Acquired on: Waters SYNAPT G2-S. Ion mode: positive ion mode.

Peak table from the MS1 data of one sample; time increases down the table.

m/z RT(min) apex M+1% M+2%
296.8450 2.16 5.0e2 - -
558.8297 2.16 4.1e2 - -
240.8841 2.22 3.0e3 21 -
366.8649 2.22 1.8e3 - -
238.8855 2.22 1.2e3 - -
398.8378 2.22 1.2e3 - -
218.9107 2.22 1.1e3 - -
358.8913 2.22 8.8e2 - -
390.8276 2.22 8.0e2 - -
432.8110 2.22 7.9e2 - -
506.7787 2.22 7.8e2 - -
402.8136 2.22 7.7e2 - -
386.8126 2.22 6.2e2 - -
330.8498 2.30 2.6e3 - -
304.8958 2.30 1.4e3 - -
428.8346 2.30 1.4e3 - -
208.9134 2.30 1.3e3 - -
438.8279 2.30 1.2e3 - -
332.8913 2.30 1.1e3 - -
332.8506 2.30 8.3e2 - -
368.8459 2.30 7.7e2 - -
348.8600 2.30 7.7e2 - -
318.8273 2.30 7.5e2 - -
216.9106 2.30 7.3e2 - -
174.9009 2.30 6.6e2 - -
154.9912 2.30 6.5e2 - -
486.8127 2.30 6.0e2 - -
260.8900 2.30 5.6e2 - -
244.8677 2.30 5.6e2 - -
256.8960 2.30 5.5e2 - -
374.8267 2.30 5.4e2 - -
552.8122 2.30 5.1e2 - -
328.8589 2.30 3.9e2 - -
516.8063 2.30 3.5e2 - -
298.8777 2.36 3.3e3 - -
370.8415 2.36 1.9e3 - -
302.8549 2.36 1.5e3 - -
444.8080 2.36 1.3e3 - -
454.7965 2.36 9.4e2 - -
188.9056 2.36 9.4e2 - -
